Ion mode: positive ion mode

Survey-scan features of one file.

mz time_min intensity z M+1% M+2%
100.510 8.25 2.5e1 - - -
114.971 8.25 1.3e1 - - -
199.987 8.25 8.1e0 - - -
160.959 8.25 5.1e0 - - -
102.085 8.25 4.5e0 - - -
250.185 8.26 5.1e0 - - -
111.521 8.27 1.6e1 - - -
117.963 8.30 1.2e1 - - -
228.196 8.30 2.9e1 - - -
114.084 8.30 3.0e0 - - -
141.962 8.31 4.2e1 - - -
114.024 8.31 4.5e0 - - -
143.961 8.32 1.5e1 - - -
145.937 8.33 1.1e1 - - -
187.963 8.33 1.1e1 - - -
154.990 8.34 3.0e1 - - -
171.995 8.34 2.3e1 - - -
158.150 8.34 5.9e0 - - -
313.929 8.34 3.1e0 - - -
129.952 8.34 3.0e0 - - -
130.006 8.35 1.0e1 - - -
102.130 8.35 3.0e0 - - -
158.002 8.35 1.8e1 - - -
101.009 8.35 6.1e0 - - -
113.024 8.35 5.5e0 - - -
353.216 8.35 3.0e0 - - -
114.974 8.36 1.1e1 - - -
193.157 8.36 5.8e0 - - -
140.996 8.37 9.1e0 - - -
131.974 8.38 6.1e0 - - -
102.014 8.40 1.0e1 - - -
110.019 8.41 2.9e1 - - -
165.990 8.41 1.1e1 - - -
148.972 8.41 3.0e0 - - -
159.965 8.41 1.7e1 - - -
117.935 8.41 8.1e0 - - -
155.981 8.41 6.1e0 - - -
111.518 8.43 1.7e1 - - -
111.983 8.44 2.9e1 - - -
131.965 8.44 4.1e0 - - -
114.974 8.46 1.2e1 - - -
101.014 8.46 5.3e0 - - -
275.899 8.47 9.1e0 - - -
140.965 8.47 6.1e0 - - -
223.994 8.47 4.1e0 - - -
109.020 8.47 3.0e0 - - -
228.201 8.48 9.2e0 - - -
156.957 8.48 7.1e0 - - -
145.924 8.50 6.1e0 - - -
303.886 8.51 1.3e1 - - -
113.015 8.51 1.0e1 - - -
139.989 8.52 2.6e1 - - -
200.986 8.52 4.3e0 - - -
169.980 8.53 2.1e1 - - -
143.960 8.53 2.1e1 - - -
156.974 8.53 1.4e1 - - -
503.249 8.53 4.1e0 - - -
127.970 8.53 3.0e0 - - -
137.975 8.54 6.6e0 - - -
112.956 8.55 1.1e1 - - -
387.194 8.56 6.1e0 - - -
124.947 8.57 3.0e0 - - -
498.337 8.58 3.0e0 - - -
453.788 8.59 4.1e0 - - -
265.107 8.60 1.2e1 - - -
112.517 8.60 1.2e1 - - -
171.989 8.61 1.6e1 - - -
303.878 8.61 1.5e1 - - -
159.967 8.62 2.0e1 - - -
158.006 8.62 2.0e1 - - -
241.890 8.62 1.9e1 - - -
111.523 8.63 1.2e1 - - -
115.967 8.63 2.3e1 - - -
114.974 8.63 1.7e1 - - -
126.956 8.63 5.1e0 - - -
101.074 8.64 5.9e0 - - -
260.880 8.64 4.1e0 - - -
242.880 8.64 4.1e0 - - -
111.983 8.65 2.6e1 - - -
155.001 8.65 1.1e1 - - -
113.058 8.65 6.1e0 - - -
250.184 8.65 3.0e0 - - -
119.956 8.65 3.0e0 - - -
139.994 8.66 2.0e1 - - -
111.518 8.67 1.8e1 - - -
102.032 8.67 5.1e0 - - -
129.957 8.67 4.1e0 - - -
171.996 8.68 1.5e1 - - -
140.990 8.68 1.1e1 - - -
101.504 8.68 5.1e0 - - -
184.985 8.68 1.8e1 - - -
139.015 8.68 3.0e0 - - -
100.010 8.69 8.8e0 - - -
145.937 8.70 1.9e1 - - -
158.003 8.71 1.9e1 - - -
139.988 8.74 2.2e1 - - -
241.885 8.74 1.9e1 - - -
147.970 8.74 9.1e0 - - -
274.271 8.74 4.1e0 - - -
101.969 8.74 3.0e0 - - -
111.986 8.75 2.1e1 - - -
115.963 8.75 1.9e1 - - -
102.088 8.75 4.1e0 - - -
111.523 8.76 1.7e1 - - -
102.127 8.76 6.1e0 - - -
117.926 8.77 5.1e0 - - -
110.519 8.78 5.1e0 - - -
157.080 8.78 3.0e0 - - -
116.975 8.79 5.1e0 - - -
129.955 8.79 5.1e0 - - -
101.067 8.79 4.1e0 - - -
110.965 8.79 4.1e0 - - -
125.968 8.79 4.1e0 - - -
145.957 8.79 9.5e0 - - -
200.992 8.79 4.1e0 - - -
140.999 8.80 1.3e1 - - -
169.978 8.81 1.9e1 - - -
282.239 8.81 4.1e0 - - -
100.507 8.82 1.9e1 - - -
140.954 8.82 5.1e0 - - -
117.955 8.83 9.1e0 - - -
101.511 8.84 4.1e0 - - -
112.963 8.85 1.3e1 - - -
101.073 8.85 6.1e0 - - -
334.247 8.85 6.1e0 - - -
100.013 8.85 6.1e0 - - -
125.966 8.85 5.1e0 - - -
245.883 8.86 5.9e0 - - -
102.008 8.86 4.9e0 - - -
114.974 8.87 1.1e1 - - -
158.008 8.89 2.0e1 - - -
111.519 8.89 1.7e1 - - -
113.014 8.89 1.1e1 - - -
112.960 8.90 1.4e1 - - -
115.962 8.91 2.0e1 - - -
178.986 8.91 3.5e0 - - -
289.895 8.92 4.1e0 - - -
169.983 8.93 1.9e1 - - -
114.970 8.93 9.9e0 - - -
129.956 8.93 5.0e0 - - -
158.002 8.94 1.4e1 - - -
143.955 8.96 1.3e1 - - -
116.963 8.96 3.0e0 - - -
111.981 8.97 2.3e1 - - -
171.996 8.97 2.1e1 - - -
110.020 8.98 3.2e1 - - -
109.520 8.98 4.1e0 - - -
115.966 8.99 1.8e1 - - -
156.998 8.99 6.4e0 - - -
143.038 9.00 5.1e0 - - -
410.168 9.01 2.4e1 - - -
139.992 9.01 2.1e1 - - -
113.018 9.01 1.0e1 - - -
101.074 9.01 9.0e0 - - -
100.974 9.01 5.1e0 - - -
111.909 9.01 3.0e0 - - -
267.121 9.02 3.2e1 - - -
129.951 9.02 4.1e0 - - -
488.096 9.02 4.1e0 - - -
147.065 9.03 6.1e0 - - -
267.125 9.04 2.7e1 - - -
791.362 9.04 9.1e0 - - -
110.518 9.04 6.1e0 - - -
101.070 9.04 5.1e0 - - -
366.051 9.05 9.8e0 - - -
147.969 9.05 7.1e0 - - -
149.950 9.05 5.1e0 - - -
488.117 9.06 6.1e0 - - -
153.985 9.06 9.9e0 - - -
474.246 9.07 3.6e1 - - -
117.964 9.08 1.3e1 - - -
405.196 9.08 8.1e0 - - -
116.973 9.08 4.1e0 - - -
102.019 9.09 1.0e1 - - -
149.027 9.09 9.3e0 - - -
282.909 9.09 5.1e0 - - -
433.237 9.10 3.0e1 - - -
119.050 9.10 5.1e0 - - -
100.011 9.11 7.8e0 - - -
102.095 9.11 6.1e0 - - -
156.963 9.12 1.5e1 - - -
147.072 9.12 9.1e0 - - -
446.246 9.12 6.1e0 - - -
434.255 9.12 5.1e0 - - -
112.961 9.12 1.5e1 - - -
138.970 9.12 8.5e0 - - -
159.966 9.14 2.1e1 - - -
112.520 9.14 1.3e1 - - -
145.925 9.14 9.4e0 - - -
102.014 9.15 8.5e0 - - -
109.022 9.15 4.1e0 - - -
158.007 9.16 2.0e1 - - -
258.889 9.16 1.4e1 - - -
126.957 9.16 6.1e0 - - -
244.011 9.16 3.0e0 - - -
171.992 9.17 1.5e1 - - -
140.993 9.17 1.2e1 - - -
100.508 9.18 2.1e1 - - -
110.018 9.19 3.0e1 - - -
159.964 9.20 1.7e1 - - -
